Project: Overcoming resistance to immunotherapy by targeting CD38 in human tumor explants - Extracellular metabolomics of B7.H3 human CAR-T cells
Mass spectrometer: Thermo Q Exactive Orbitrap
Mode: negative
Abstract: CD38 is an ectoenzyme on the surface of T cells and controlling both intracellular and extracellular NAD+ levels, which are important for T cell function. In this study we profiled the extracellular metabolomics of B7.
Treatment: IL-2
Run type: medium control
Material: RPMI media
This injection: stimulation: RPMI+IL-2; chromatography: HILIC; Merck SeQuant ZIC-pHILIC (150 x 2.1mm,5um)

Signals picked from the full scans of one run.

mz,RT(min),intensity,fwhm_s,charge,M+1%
112.937,15.04,2.9e6,12,-,-
94.980,15.45,1.5e7,22,-,-
254.981,15.47,2.6e6,13,1,6
94.980,15.94,1.4e7,25,-,-
94.980,16.04,1.4e7,19,-,-
94.980,16.50,1.3e7,29,-,-
94.980,16.76,1.3e7,13,-,-
94.980,17.07,1.1e7,5,-,-
100.985,17.35,4.5e6,7,-,-
94.980,17.39,1.3e7,22,-,-
100.985,17.43,1.7e7,5,-,-
80.011,17.55,7.7e6,5,-,-
246.942,17.68,4.5e6,31,-,-
685.776,17.70,2.8e7,21,-,-
719.263,17.70,5.0e6,19,1,13
348.387,17.72,1.1e7,23,-,-
94.980,17.72,1.0e7,14,-,-
96.988,17.72,6.6e6,36,-,-
838.059,17.72,5.9e6,16,-,-
895.369,17.72,4.7e6,15,-,-
983.673,17.72,4.4e6,19,1,27
507.834,17.72,4.1e6,25,1,51
792.743,17.72,3.1e6,15,-,-
772.748,17.72,2.6e6,21,-,-
367.881,17.74,1.1e8,24,1,5
612.797,17.74,7.8e7,23,1,8
100.985,17.74,6.4e7,39,-,-
930.690,17.74,3.0e7,21,1,12
559.814,17.74,2.8e7,22,1,11
184.967,17.74,2.6e7,36,1,3
144.975,17.74,1.8e7,29,-,-
579.810,17.74,1.7e7,21,1,10
453.849,17.74,1.2e7,23,-,-
314.899,17.74,1.1e7,25,1,8
202.952,17.74,1.0e7,32,-,-
897.705,17.74,9.9e6,18,-,-
368.383,17.74,9.8e6,24,2,53
877.709,17.74,9.7e6,17,1,18
526.827,17.74,8.4e6,19,-,-
754.085,17.74,5.9e6,18,-,-
683.441,17.74,5.9e6,18,-,-
402.871,17.74,5.2e6,26,-,-
686.278,17.74,4.6e6,23,2,68
696.773,17.74,3.7e6,17,-,-
970.684,17.74,3.4e6,22,-,-
825.228,17.74,3.0e6,15,-,-
707.771,17.74,3.0e6,17,-,-
878.211,17.74,2.9e6,16,2,60
601.804,17.74,2.7e6,11,-,-
738.758,17.76,2.4e7,19,1,13
272.921,17.76,7.1e6,31,-,-
484.849,17.76,5.7e6,26,1,9
944.024,17.76,3.3e6,14,-,-
228.931,17.77,2.9e8,32,-,-
162.960,17.77,2.8e8,33,-,-
294.903,17.77,1.6e8,29,-,-
440.859,17.77,1.1e8,26,1,5
506.831,17.77,6.5e7,25,-,-
824.726,17.77,5.2e7,21,1,11
546.823,17.77,4.5e7,24,1,7
718.762,17.77,4.1e7,21,1,10
665.778,17.77,3.3e7,21,-,-
312.913,17.77,3.1e7,30,-,-
632.793,17.77,3.0e7,21,1,11
206.949,17.77,2.3e7,33,1,3
771.745,17.77,2.2e7,17,-,-
791.741,17.77,1.6e7,18,-,-
844.724,17.77,1.4e7,18,-,-
908.707,17.77,8.8e6,19,1,13
652.789,17.77,7.2e6,23,1,15
802.738,17.77,7.0e6,17,-,-
789.405,17.77,6.1e6,18,-,-
732.092,17.77,5.5e6,18,1,13
860.049,17.77,5.1e6,18,-,-
739.259,17.77,4.5e6,19,2,70
560.316,17.77,4.4e6,22,-,-
772.247,17.77,4.3e6,19,-,-
758.756,17.77,3.9e6,22,-,-
864.719,17.77,3.7e6,18,1,17
845.227,17.77,2.8e6,13,-,-
296.907,17.77,2.5e6,26,-,-
347.885,17.79,1.1e8,24,1,5
401.369,17.79,1.1e7,24,1,10
950.689,17.79,5.7e6,18,-,-
480.852,17.79,5.5e6,24,-,-
767.415,17.79,5.1e6,21,-,-
400.867,17.81,2.9e8,26,1,5
334.895,17.81,2.4e8,29,1,3
268.923,17.81,1.1e8,30,1,3
166.957,17.81,3.2e7,36,1,3
80.012,17.81,1.0e7,31,-,-
145.983,17.81,5.7e6,34,-,-
613.299,17.81,5.7e6,18,2,112
633.295,17.81,4.8e6,18,-,-
230.935,17.81,4.6e6,31,-,-
760.755,17.81,3.4e6,14,-,-
792.243,17.81,3.1e6,18,-,-
580.311,17.81,2.8e6,17,-,-
295.404,17.81,2.5e6,25,-,-
188.939,17.83,8.1e7,32,-,-
